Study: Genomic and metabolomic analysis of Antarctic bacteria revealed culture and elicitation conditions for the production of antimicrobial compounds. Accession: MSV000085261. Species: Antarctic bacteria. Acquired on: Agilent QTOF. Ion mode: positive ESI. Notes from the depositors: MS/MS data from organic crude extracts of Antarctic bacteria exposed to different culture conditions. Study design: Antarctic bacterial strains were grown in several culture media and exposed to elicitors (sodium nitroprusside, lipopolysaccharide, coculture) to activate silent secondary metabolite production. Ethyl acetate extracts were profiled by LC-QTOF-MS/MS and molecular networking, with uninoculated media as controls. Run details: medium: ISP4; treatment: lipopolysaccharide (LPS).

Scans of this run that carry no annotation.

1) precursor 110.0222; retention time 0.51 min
INTENSE (above 33% of base peak): 55.933
MODERATE (8-33%): 56.962, 71.927, 75.007
FAINT (below 8%): 55.956, 57.932, 68.941

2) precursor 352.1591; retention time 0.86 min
INTENSE (above 33% of base peak): 119.034, 136.059
MODERATE (8-33%): 65.015, 71.015, 77.011, 92.022, 94.038, 118.059, 148.057
FAINT (below 8%): 52.938, 57.031, 65.037, 67.054, 68.054, 109.047, 114.989, 117.052, 120.038, 121.082, 131.054, 137.059, 200.087

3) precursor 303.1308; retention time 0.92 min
INTENSE (above 33% of base peak): 115.053, 140.049
MODERATE (8-33%): 61.027, 116.056, 142.060, 155.070, 166.057, 167.065, 168.068, 178.065, 193.073, 195.090, 205.072, 206.076
FAINT (below 8%): 65.034, 113.037, 141.056, 154.060, 177.053, 181.079, 182.080, 208.094

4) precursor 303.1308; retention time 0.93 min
INTENSE (above 33% of base peak): 115.054, 140.048, 167.068
MODERATE (8-33%): 141.056, 154.063, 179.065, 181.072, 195.089, 205.075, 206.082
FAINT (below 8%): 63.021, 103.051, 113.034, 116.054, 127.055, 128.051, 143.066, 152.058, 153.052, 168.062, 193.076, 196.095

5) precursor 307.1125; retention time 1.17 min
INTENSE (above 33% of base peak): 53.036, 88.020, 136.073, 194.073, 217.068, 231.082
MODERATE (8-33%): 95.062, 105.026, 109.025, 155.069, 162.053, 182.087, 223.126, 250.094
FAINT (below 8%): 141.049

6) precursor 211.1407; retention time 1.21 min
INTENSE (above 33% of base peak): 70.065
MODERATE (8-33%): 56.010, 56.962, 71.068, 77.038, 103.055
FAINT (below 8%): 51.020, 67.051, 104.047, 129.059, 138.032, 141.054

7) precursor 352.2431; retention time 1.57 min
INTENSE (above 33% of base peak): 55.052, 73.028, 78.037, 79.053, 110.059, 114.996, 130.066, 155.054, 166.057, 169.081, 231.007, 245.107, 251.092, 252.124, 339.188
MODERATE (8-33%): 71.063, 91.053, 107.013, 121.074, 156.078, 179.058, 195.087

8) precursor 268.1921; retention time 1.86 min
INTENSE (above 33% of base peak): 53.033, 65.031, 66.039, 77.031, 91.045, 117.043, 118.052, 167.055, 168.063
MODERATE (8-33%): 51.018, 78.036, 80.040, 92.046, 107.050, 128.047, 129.055, 139.037, 154.049, 166.047, 169.067, 182.072, 183.071

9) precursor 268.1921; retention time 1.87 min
INTENSE (above 33% of base peak): 77.029, 80.041, 91.043, 118.051, 167.055, 168.058
MODERATE (8-33%): 53.032, 64.022, 65.030, 66.038, 78.033, 107.047, 117.044, 127.040, 128.044, 129.054, 140.047, 141.055, 166.043, 169.062, 181.056, 183.071

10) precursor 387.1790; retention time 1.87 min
INTENSE (above 33% of base peak): 77.030, 79.045, 105.059
MODERATE (8-33%): 103.044, 106.060
FAINT (below 8%): 51.017, 65.027, 78.036, 80.049, 91.043, 93.060, 104.045

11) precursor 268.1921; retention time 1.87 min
INTENSE (above 33% of base peak): 65.031, 66.040, 77.030, 80.039, 91.043, 118.053, 129.055, 166.045, 167.055, 168.060, 182.069
MODERATE (8-33%): 78.023, 79.043, 92.034, 93.045, 130.056, 139.039, 140.038, 154.048, 156.065, 169.067, 183.075

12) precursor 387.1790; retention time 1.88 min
INTENSE (above 33% of base peak): 77.030, 79.046, 105.058
MODERATE (8-33%): 91.044, 103.043, 106.062
FAINT (below 8%): 57.026, 69.026, 78.036, 80.051, 93.058, 104.047, 107.059
